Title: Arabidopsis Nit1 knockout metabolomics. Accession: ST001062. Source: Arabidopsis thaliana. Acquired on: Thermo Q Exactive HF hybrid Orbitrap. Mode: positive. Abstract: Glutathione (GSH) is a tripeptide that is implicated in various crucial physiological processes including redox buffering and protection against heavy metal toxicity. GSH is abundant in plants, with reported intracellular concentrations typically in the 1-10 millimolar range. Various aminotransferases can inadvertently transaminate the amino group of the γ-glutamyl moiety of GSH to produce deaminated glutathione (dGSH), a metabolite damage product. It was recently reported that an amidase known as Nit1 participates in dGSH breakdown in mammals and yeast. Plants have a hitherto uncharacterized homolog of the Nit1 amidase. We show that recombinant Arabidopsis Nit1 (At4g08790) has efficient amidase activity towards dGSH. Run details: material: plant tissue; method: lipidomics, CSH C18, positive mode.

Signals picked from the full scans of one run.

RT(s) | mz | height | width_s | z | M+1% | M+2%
11 | 149.0234 | 3.0e6 | 5 | 1 | 10 | -
16 | 163.1329 | 1.4e6 | 8 | - | - | -
19 | 214.1019 | 9.0e5 | 25 | - | - | -
23 | 202.1260 | 2.0e6 | 2 | - | - | -
23 | 380.0794 | 9.2e5 | 2 | - | - | -
23 | 149.0234 | 3.5e6 | 6 | - | - | -
23 | 252.1085 | 2.9e6 | 2 | - | - | -
23 | 236.1676 | 2.4e6 | 2 | 1 | 9 | -
23 | 237.0691 | 2.2e6 | 1 | - | - | -
23 | 257.1164 | 2.2e6 | 1 | - | - | -
23 | 160.0757 | 1.9e6 | 2 | - | - | -
23 | 741.2241 | 1.4e6 | 1 | - | - | -
23 | 228.1067 | 7.0e5 | 1 | - | - | -
23 | 496.1053 | 6.5e5 | 1 | - | - | -
23 | 595.1659 | 5.1e6 | 1 | 1 | 31 | -
23 | 218.0458 | 5.1e6 | 2 | - | - | -
23 | 381.0794 | 4.6e6 | 1 | - | - | -
23 | 158.0812 | 3.9e6 | 1 | - | - | -
23 | 194.0849 | 3.8e6 | 1 | - | - | -
23 | 360.1501 | 3.1e6 | 1 | 1 | 10 | -
23 | 337.0894 | 2.3e6 | 1 | - | - | -
23 | 633.1208 | 2.3e6 | 1 | - | - | -
23 | 175.1077 | 2.1e6 | 1 | - | - | -
23 | 299.1160 | 2.1e6 | 1 | - | - | -
23 | 256.0815 | 1.9e6 | 1 | - | - | -
23 | 283.1322 | 1.8e6 | 1 | - | - | -
23 | 136.0786 | 1.7e6 | 1 | - | - | -
23 | 433.1129 | 1.6e6 | 1 | 1 | 20 | -
23 | 320.1340 | 1.4e6 | 1 | - | - | -
23 | 180.0867 | 1.4e6 | 1 | - | - | -
23 | 570.2188 | 1.1e6 | 1 | - | - | -
23 | 166.0532 | 1.1e6 | 1 | - | - | -
23 | 258.0981 | 1.0e6 | 2 | - | - | -
23 | 337.1606 | 9.9e5 | 1 | - | - | -
23 | 268.1041 | 9.8e5 | 1 | - | - | -
23 | 250.0146 | 9.2e5 | 1 | - | - | -
23 | 598.2495 | 8.1e5 | 1 | - | - | -
23 | 387.1284 | 6.6e5 | 1 | - | - | -
23 | 160.0968 | 6.5e5 | 1 | - | - | -
23 | 162.0760 | 6.0e5 | 1 | - | - | -
23 | 145.0495 | 5.9e5 | 1 | - | - | -
23 | 163.0754 | 5.4e5 | 3 | - | - | -
23 | 284.1709 | 5.0e5 | 1 | - | - | -
24 | 829.2324 | 4.7e6 | 2 | 1 | 41 | 24
24 | 337.0719 | 4.6e6 | 1 | - | - | -
24 | 369.1184 | 3.7e6 | 2 | - | - | -
24 | 219.0267 | 2.6e6 | 1 | - | - | -
24 | 379.0428 | 2.6e6 | 3 | 1 | 14 | -
24 | 591.1479 | 2.5e6 | 1 | - | - | -
24 | 381.0948 | 2.4e6 | 2 | 1 | 22 | -
24 | 303.0842 | 2.1e6 | 2 | - | - | -
24 | 409.1107 | 2.1e6 | 2 | - | - | -
24 | 335.1105 | 2.0e6 | 2 | - | - | -
24 | 441.1370 | 1.8e6 | 1 | - | - | -
24 | 617.1267 | 1.8e6 | 1 | 1 | 41 | -
24 | 808.3030 | 1.7e6 | 2 | 1 | 48 | -
24 | 282.1550 | 1.7e6 | 2 | - | - | -
24 | 360.1652 | 1.6e6 | 1 | - | - | -
24 | 249.0374 | 1.5e6 | 1 | - | - | -
24 | 326.1858 | 1.4e6 | 2 | - | - | -
24 | 535.1812 | 1.4e6 | 2 | - | - | -
24 | 193.1259 | 1.4e6 | 1 | - | - | -
24 | 411.1053 | 1.3e6 | 1 | - | - | -
24 | 338.0638 | 1.1e6 | 1 | - | - | -
24 | 487.1929 | 1.1e6 | 2 | - | - | -
24 | 162.0550 | 1.0e6 | 5 | - | - | -
24 | 136.0619 | 9.6e5 | 1 | - | - | -
24 | 291.0841 | 9.3e5 | 3 | - | - | -
24 | 813.2572 | 8.6e5 | 1 | - | - | -
24 | 400.2339 | 8.1e5 | 2 | - | - | -
24 | 355.1789 | 7.8e5 | 1 | - | - | -
24 | 214.1550 | 7.7e5 | 1 | - | - | -
24 | 409.1834 | 7.6e5 | 2 | - | - | -
24 | 480.1268 | 7.2e5 | 1 | - | - | -
24 | 146.0602 | 7.1e5 | 1 | - | - | -
24 | 144.0656 | 7.0e5 | 1 | - | - | -
24 | 138.0550 | 6.8e5 | 2 | - | - | -
24 | 576.1794 | 6.1e5 | 3 | - | - | -
24 | 374.1211 | 6.0e5 | 1 | - | - | -
24 | 391.0914 | 5.8e5 | 2 | - | - | -
24 | 558.2814 | 4.6e6 | 2 | 1 | 32 | -
24 | 136.0792 | 4.2e6 | 1 | - | - | -
24 | 240.8663 | 4.2e6 | 2 | - | - | -
24 | 143.0816 | 4.0e6 | 1 | - | - | -
24 | 631.1428 | 3.9e6 | 2 | 1 | 35 | -
24 | 146.0925 | 3.6e6 | 1 | - | - | -
24 | 261.1560 | 2.8e6 | 1 | - | - | -
24 | 372.9272 | 2.7e6 | 2 | - | - | -
24 | 192.1419 | 2.4e6 | 2 | - | - | -
24 | 341.8180 | 2.1e6 | 1 | - | - | -
24 | 254.1613 | 1.6e6 | 2 | - | - | -
24 | 362.0638 | 1.4e6 | 2 | - | - | -
24 | 189.1347 | 1.1e6 | 1 | - | - | -
24 | 133.0608 | 1.0e6 | 3 | - | - | -
24 | 442.7696 | 9.1e5 | 1 | - | - | -
24 | 473.8791 | 9.0e5 | 1 | - | - | -
24 | 176.1224 | 8.8e5 | 5 | - | - | -
24 | 526.0365 | 7.5e5 | 1 | - | - | -
24 | 356.9536 | 6.8e5 | 1 | - | - | -
24 | 364.0829 | 6.3e5 | 1 | - | - | -
